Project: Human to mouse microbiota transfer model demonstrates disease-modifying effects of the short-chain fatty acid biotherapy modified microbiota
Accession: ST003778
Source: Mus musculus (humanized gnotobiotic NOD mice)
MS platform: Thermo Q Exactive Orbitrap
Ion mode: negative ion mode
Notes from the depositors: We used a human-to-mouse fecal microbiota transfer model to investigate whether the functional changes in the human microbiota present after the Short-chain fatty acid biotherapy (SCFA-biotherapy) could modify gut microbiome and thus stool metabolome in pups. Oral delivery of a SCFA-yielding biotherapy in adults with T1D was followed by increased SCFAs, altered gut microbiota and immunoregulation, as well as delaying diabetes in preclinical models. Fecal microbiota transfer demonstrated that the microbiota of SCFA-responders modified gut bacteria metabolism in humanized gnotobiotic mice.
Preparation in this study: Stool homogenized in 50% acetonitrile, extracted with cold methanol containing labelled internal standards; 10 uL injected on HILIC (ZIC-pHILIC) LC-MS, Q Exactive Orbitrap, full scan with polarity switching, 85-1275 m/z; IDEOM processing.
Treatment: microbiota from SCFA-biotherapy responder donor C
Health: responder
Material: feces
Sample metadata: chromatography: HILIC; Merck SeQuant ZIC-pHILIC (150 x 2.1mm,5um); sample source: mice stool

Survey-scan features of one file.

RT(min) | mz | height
10.76 | 120.0502 | 8.2e5
10.76 | 162.0628 | 6.3e5
10.76 | 260.1136 | 6.2e5
10.77 | 206.0193 | 2.8e6
10.77 | 166.0544 | 1.5e6
10.77 | 180.9811 | 1.3e6
10.77 | 205.0350 | 1.2e6
10.77 | 303.0717 | 1.0e6
10.77 | 438.1035 | 8.3e5
10.77 | 114.0558 | 6.8e5
10.77 | 169.0504 | 6.7e5
10.77 | 368.0982 | 6.6e5
10.77 | 144.0452 | 6.4e5
10.77 | 330.1670 | 5.6e5
10.77 | 316.1511 | 5.5e5
10.77 | 205.0721 | 5.2e5
10.77 | 108.0452 | 3.9e5
10.77 | 123.0449 | 3.1e5
10.79 | 282.0290 | 2.4e6
10.79 | 147.0319 | 1.8e6
10.79 | 91.0399 | 6.9e5
10.79 | 157.0618 | 6.0e5
10.79 | 194.9969 | 5.9e5
10.79 | 222.0075 | 5.8e5
10.79 | 118.0294 | 5.6e5
10.79 | 197.0562 | 4.8e5
10.80 | 188.0351 | 2.3e6
10.80 | 151.0398 | 8.8e5
10.80 | 155.0098 | 8.3e5
10.80 | 134.0608 | 6.6e5
10.80 | 467.1318 | 5.5e5
10.80 | 210.0768 | 5.1e5
10.80 | 135.0257 | 5.0e5
10.80 | 384.0934 | 4.5e5
10.80 | 91.0187 | 2.9e5
10.82 | 187.0611 | 1.0e6
10.82 | 389.1563 | 9.2e5
10.82 | 322.1156 | 7.7e5
10.82 | 457.0625 | 7.0e5
10.82 | 192.0053 | 6.0e5
10.83 | 435.0800 | 2.1e6
10.83 | 244.0192 | 1.1e6
10.83 | 272.1254 | 1.0e6
10.83 | 293.1142 | 9.7e5
10.83 | 288.0711 | 8.1e5
10.83 | 153.0290 | 8.0e5
10.83 | 398.0545 | 6.9e5
10.83 | 399.1511 | 6.6e5
10.83 | 353.0991 | 6.6e5
10.83 | 248.0777 | 6.5e5
10.83 | 290.0026 | 6.4e5
10.83 | 263.0773 | 6.3e5
10.83 | 180.0664 | 5.4e5
10.83 | 111.0198 | 5.0e5
10.83 | 196.0286 | 4.7e5
10.83 | 277.2171 | 3.3e5
10.85 | 339.0924 | 1.8e6
10.85 | 535.1533 | 1.6e6
10.85 | 496.1075 | 1.5e6
10.85 | 318.0828 | 1.1e6
10.85 | 244.0939 | 6.0e5
10.85 | 225.0772 | 5.2e5
10.85 | 201.0405 | 5.2e5
10.85 | 170.0454 | 4.7e5
10.85 | 343.1147 | 4.7e5
10.85 | 250.0392 | 4.4e5
10.85 | 206.1273 | 4.4e5
10.85 | 132.0450 | 4.3e5
10.85 | 228.0397 | 4.0e5
10.85 | 271.0815 | 3.7e5
10.86 | 229.0306 | 1.8e6
10.86 | 93.0449 | 1.3e6
10.86 | 397.1611 | 7.3e5
10.86 | 473.1415 | 6.6e5
10.86 | 429.1979 | 5.7e5
10.86 | 227.2015 | 5.0e5
10.86 | 332.1465 | 4.3e5
10.88 | 268.0201 | 2.0e6
10.88 | 264.0737 | 1.2e6
10.88 | 288.1088 | 8.9e5
10.88 | 135.0661 | 8.1e5
10.88 | 305.0872 | 7.6e5
10.88 | 339.1311 | 6.3e5
10.88 | 128.0715 | 6.1e5
10.88 | 369.1416 | 5.4e5
10.88 | 534.1703 | 4.8e5
10.88 | 313.1164 | 4.8e5
10.88 | 157.0133 | 4.4e5
10.88 | 220.0722 | 3.8e5
10.88 | 92.0653 | 3.1e5
10.89 | 433.0880 | 1.3e6
10.89 | 229.0187 | 9.9e5
10.89 | 267.0850 | 8.5e5
10.89 | 131.0348 | 8.5e5
10.89 | 171.1023 | 7.5e5
10.89 | 192.9978 | 4.1e5
10.89 | 564.1425 | 4.0e5
10.89 | 96.9596 | 3.8e5
10.89 | 328.1513 | 3.5e5
10.89 | 364.1503 | 3.3e5
10.91 | 305.1255 | 2.1e6
10.91 | 203.0671 | 2.0e6
10.91 | 303.1194 | 7.8e5
10.91 | 383.1103 | 3.4e5
10.91 | 443.1777 | 3.0e5
10.91 | 306.0987 | 2.7e5
10.91 | 111.0450 | 2.6e5
10.91 | 135.0363 | 2.6e5
10.92 | 206.0086 | 1.5e6
10.92 | 267.0960 | 1.2e6
10.92 | 334.1041 | 1.1e6
10.92 | 365.0986 | 1.1e6
10.92 | 180.0777 | 4.2e5
10.92 | 115.0036 | 3.9e5
10.92 | 325.1159 | 3.9e5
10.92 | 197.0220 | 3.2e5
10.92 | 193.0503 | 3.0e5
10.92 | 171.0412 | 2.9e5
10.94 | 329.0475 | 1.1e6
10.94 | 350.0712 | 9.3e5
10.94 | 271.0935 | 5.8e5
10.94 | 315.1196 | 3.7e5
10.94 | 292.1404 | 3.2e5
10.94 | 213.0880 | 2.7e5
10.95 | 228.0877 | 5.3e5
10.95 | 223.0828 | 4.8e5
10.95 | 293.0883 | 4.5e5
10.95 | 194.0932 | 3.3e5
10.95 | 310.0182 | 2.8e5
10.95 | 195.0661 | 2.4e5
10.97 | 299.1365 | 2.0e6
10.97 | 323.0778 | 6.1e5
10.97 | 307.1035 | 4.0e5
10.97 | 216.0511 | 3.7e5
10.97 | 305.1605 | 2.5e5
10.98 | 146.0458 | 2.4e6
10.98 | 144.0302 | 4.6e5
10.98 | 430.1952 | 3.1e5
10.98 | 298.1051 | 2.7e5
10.98 | 374.1565 | 2.7e5
10.98 | 141.0193 | 2.6e5
11.00 | 231.0507 | 2.2e6
11.00 | 175.0246 | 9.3e5
11.00 | 150.0420 | 3.8e5
11.00 | 225.0384 | 3.2e5
11.00 | 253.1191 | 3.1e5
11.01 | 563.1397 | 1.1e6
11.01 | 259.0934 | 8.7e5
11.01 | 254.1031 | 5.9e5
11.01 | 131.0905 | 5.4e5
11.01 | 137.0244 | 4.7e5
11.01 | 155.0351 | 4.3e5
11.01 | 268.0588 | 3.9e5
11.01 | 415.0881 | 3.8e5
11.01 | 117.0192 | 3.2e5
11.01 | 359.1562 | 2.6e5
11.03 | 137.1044 | 2.2e6
11.03 | 182.0128 | 6.4e5
11.03 | 261.0615 | 5.8e5
11.03 | 181.0871 | 5.3e5
11.03 | 263.0892 | 2.9e5
11.03 | 178.0718 | 2.5e5
11.05 | 226.0719 | 5.1e5
11.05 | 221.0303 | 3.4e5
11.05 | 361.1123 | 3.3e5
11.05 | 177.0668 | 3.2e5
11.05 | 357.1429 | 2.5e5
11.06 | 214.0720 | 1.8e6
11.06 | 199.0724 | 4.2e5
11.06 | 223.0613 | 3.4e5
11.06 | 298.0557 | 2.8e5
11.06 | 130.0509 | 2.8e5
11.08 | 176.0563 | 2.0e6
11.08 | 276.0736 | 1.8e6
11.08 | 445.1392 | 5.1e5
11.08 | 174.0408 | 5.0e5
11.08 | 360.1418 | 4.3e5
11.08 | 250.0722 | 3.8e5
11.08 | 385.1726 | 3.7e5
11.08 | 230.1031 | 3.4e5
11.08 | 198.0402 | 2.9e5
11.09 | 261.1345 | 4.8e5
11.09 | 283.1302 | 3.8e5
11.09 | 265.0933 | 3.7e5
11.09 | 181.0598 | 3.7e5
11.09 | 301.1408 | 2.8e5
11.09 | 138.0196 | 2.5e5
11.11 | 154.0510 | 8.3e5
11.11 | 341.0871 | 4.9e5
11.11 | 241.0829 | 4.4e5
11.11 | 213.0518 | 3.0e5
11.11 | 171.0774 | 2.8e5
11.11 | 273.0871 | 2.8e5
11.11 | 120.0383 | 2.6e5
11.12 | 174.0771 | 1.9e6
11.12 | 204.0302 | 1.4e6
11.12 | 285.0613 | 4.6e5
11.12 | 211.0723 | 4.5e5
11.14 | 234.0519 | 3.1e5
11.15 | 332.0777 | 7.4e5
11.17 | 182.0571 | 1.2e6
11.17 | 184.0614 | 1.2e6
11.17 | 243.0616 | 2.9e5
11.18 | 202.0179 | 1.8e6
11.18 | 191.0825 | 7.7e5
11.18 | 137.0355 | 6.4e5
11.18 | 277.1290 | 5.2e5
11.18 | 123.0558 | 4.7e5
11.18 | 189.0335 | 4.4e5
11.18 | 189.0770 | 4.2e5
11.18 | 212.0675 | 3.7e5
11.18 | 259.0709 | 3.5e5
11.18 | 159.0665 | 3.2e5
11.20 | 309.1068 | 2.2e6
11.20 | 116.0716 | 1.3e6
11.20 | 273.0614 | 1.1e6
11.20 | 197.0125 | 8.4e5
11.20 | 179.0823 | 7.0e5
11.20 | 246.0617 | 6.7e5
11.20 | 325.0984 | 5.9e5
11.20 | 323.1237 | 4.6e5
11.20 | 108.0454 | 3.4e5
11.20 | 279.0979 | 2.9e5
11.20 | 343.1262 | 2.6e5
11.21 | 239.1038 | 1.2e6
11.21 | 219.0511 | 8.6e5
11.21 | 427.1391 | 3.9e5
11.21 | 177.5695 | 2.7e5
11.21 | 215.0671 | 2.6e5
11.23 | 446.1776 | 1.3e6
11.23 | 281.1144 | 9.7e5
11.23 | 288.1281 | 8.8e5
11.23 | 118.9420 | 4.3e5
11.23 | 470.1888 | 4.0e5
11.23 | 291.0727 | 3.6e5
11.23 | 181.0177 | 3.4e5
11.23 | 324.1048 | 3.2e5
11.23 | 405.1181 | 2.6e5
11.24 | 244.0496 | 2.4e6
11.24 | 89.0242 | 1.2e6
11.24 | 233.0779 | 1.1e6
11.24 | 197.0931 | 4.5e5
11.24 | 152.0356 | 3.2e5
11.24 | 140.0353 | 2.6e5
11.26 | 102.0196 | 3.8e5
11.26 | 222.0982 | 3.6e5
11.26 | 152.0022 | 3.1e5
11.26 | 217.1193 | 3.0e5
11.26 | 308.1252 | 2.6e5
11.27 | 128.0351 | 2.0e6
11.27 | 122.9756 | 1.3e6
11.27 | 93.0451 | 8.3e5
11.27 | 319.0612 | 7.4e5
11.27 | 413.1675 | 6.5e5
11.27 | 188.0563 | 5.8e5
11.27 | 184.0251 | 4.6e5
11.27 | 242.0281 | 2.9e5
11.27 | 190.0437 | 2.8e5
11.27 | 351.1230 | 2.7e5
11.30 | 189.0880 | 1.4e6
11.30 | 180.0278 | 8.3e5
11.30 | 209.0125 | 5.0e5
11.30 | 252.0875 | 4.8e5
11.30 | 385.0822 | 3.3e5
11.32 | 449.1295 | 1.0e6
11.32 | 176.0022 | 6.2e5
11.32 | 421.1346 | 4.4e5
11.32 | 397.1860 | 3.5e5
11.33 | 292.0825 | 3.5e5
11.33 | 220.0201 | 3.1e5
11.33 | 156.0779 | 2.8e5
11.35 | 350.1202 | 9.4e5
11.35 | 214.0830 | 4.6e5
11.35 | 171.0663 | 3.7e5
11.35 | 343.1145 | 2.9e5
11.35 | 310.0936 | 2.7e5
11.35 | 239.0571 | 2.7e5
11.35 | 255.1099 | 2.5e5
11.37 | 201.0516 | 2.6e6
11.37 | 232.0826 | 9.5e5
11.37 | 269.1143 | 8.5e5
11.37 | 219.0874 | 5.1e5
11.37 | 275.0891 | 4.3e5
11.37 | 150.0404 | 3.5e5
11.37 | 415.1777 | 3.1e5
11.38 | 193.0172 | 3.4e5
11.38 | 355.1022 | 2.7e5
11.40 | 257.0664 | 8.0e5
11.40 | 373.2083 | 3.6e5
11.40 | 364.1152 | 2.9e5
11.41 | 300.1206 | 1.0e6
11.41 | 282.0289 | 8.9e5
11.41 | 240.0971 | 4.0e5
11.43 | 320.0985 | 5.6e5
11.43 | 219.0985 | 4.4e5
11.43 | 154.0574 | 4.4e5
11.43 | 236.0233 | 3.2e5
11.43 | 184.0728 | 3.1e5
11.44 | 273.1335 | 3.3e5
11.44 | 346.0960 | 2.5e5
11.46 | 172.0979 | 2.4e6
11.46 | 244.0826 | 1.2e6
11.46 | 389.1723 | 5.2e5
11.47 | 325.1531 | 4.4e5
11.49 | 514.3243 | 2.0e6
11.49 | 185.0931 | 5.7e5
11.49 | 278.1244 | 4.1e5
11.49 | 270.1098 | 3.1e5
11.49 | 200.0928 | 2.6e5
11.49 | 286.0418 | 2.4e5
11.50 | 292.0498 | 8.0e5
11.50 | 228.0515 | 3.1e5
11.50 | 187.0248 | 2.9e5
11.50 | 305.1501 | 2.9e5
11.50 | 741.4949 | 2.8e5
11.50 | 193.0352 | 2.5e5
11.52 | 327.0719 | 1.1e6
11.52 | 223.0459 | 1.0e6
11.52 | 239.0677 | 3.4e5
11.52 | 146.9660 | 2.6e5
11.53 | 172.0615 | 8.0e5
11.53 | 267.0474 | 6.9e5
11.53 | 313.1024 | 5.2e5
11.55 | 225.0645 | 7.0e5
11.55 | 203.0132 | 3.3e5
11.56 | 202.0357 | 1.2e6
11.56 | 264.0607 | 7.4e5
11.56 | 330.0496 | 3.8e5
11.56 | 238.0954 | 3.6e5
11.58 | 343.1627 | 1.2e6
11.58 | 515.3275 | 5.8e5
11.58 | 740.4930 | 5.7e5
11.58 | 413.1249 | 3.4e5
11.58 | 577.3273 | 3.4e5
11.58 | 146.9733 | 2.7e5
11.59 | 259.1299 | 2.5e6
11.59 | 216.1135 | 2.0e6
11.59 | 171.0411 | 1.2e6
11.59 | 170.0571 | 5.9e5
11.59 | 191.0197 | 3.5e5
11.61 | 253.0355 | 1.1e6
11.61 | 197.0455 | 8.1e5
11.61 | 243.0814 | 5.5e5
11.61 | 193.0716 | 4.7e5
11.61 | 234.0773 | 3.2e5
11.61 | 249.1091 | 2.8e5
11.61 | 158.0822 | 2.5e5
11.63 | 283.0785 | 2.0e6
11.63 | 256.1667 | 8.7e5
11.63 | 301.0506 | 5.4e5
11.64 | 346.0804 | 8.3e5
11.64 | 220.0825 | 6.2e5
11.64 | 202.1196 | 3.8e5
11.64 | 121.0294 | 3.4e5
11.64 | 391.1253 | 3.1e5
11.66 | 147.0298 | 1.5e6
11.66 | 296.1000 | 3.9e5
11.66 | 254.1145 | 2.7e5
11.67 | 215.0562 | 2.6e6
11.67 | 129.0193 | 9.4e5
11.67 | 256.0593 | 5.0e5
11.67 | 198.0884 | 4.7e5
11.67 | 167.0350 | 3.2e5
11.67 | 376.1147 | 3.0e5
11.67 | 321.0608 | 2.7e5
11.67 | 138.0674 | 2.6e5
11.69 | 205.0717 | 2.1e6
11.69 | 187.1088 | 9.7e5
11.70 | 272.0891 | 2.4e6
11.70 | 131.0349 | 6.2e5
11.70 | 172.9913 | 5.3e5
11.70 | 160.0979 | 2.8e5
11.70 | 320.0780 | 2.5e5
11.72 | 269.0779 | 3.8e5
11.72 | 533.1290 | 2.6e5
11.72 | 334.1134 | 2.5e5
11.72 | 216.0600 | 2.5e5
11.72 | 396.1155 | 2.5e5
11.73 | 259.0392 | 3.4e5
11.73 | 211.0723 | 3.3e5
11.75 | 347.1466 | 4.6e5
11.76 | 267.0722 | 2.3e6
11.76 | 211.0281 | 2.1e6
11.76 | 307.0856 | 2.0e6
11.76 | 153.0391 | 1.6e6
11.76 | 511.1771 | 4.5e5
11.76 | 247.0818 | 4.0e5
11.76 | 344.0808 | 3.4e5
11.78 | 274.1409 | 9.2e5
11.78 | 133.0506 | 8.4e5
11.79 | 329.1476 | 6.1e5
11.79 | 173.0079 | 3.8e5
11.79 | 258.1096 | 3.5e5
11.79 | 268.0942 | 2.7e5
11.79 | 480.1757 | 2.6e5
11.81 | 87.0086 | 3.0e5
11.81 | 407.1588 | 2.7e5
11.81 | 115.0400 | 2.6e5
11.82 | 318.0829 | 2.4e6
11.82 | 273.1091 | 1.1e6
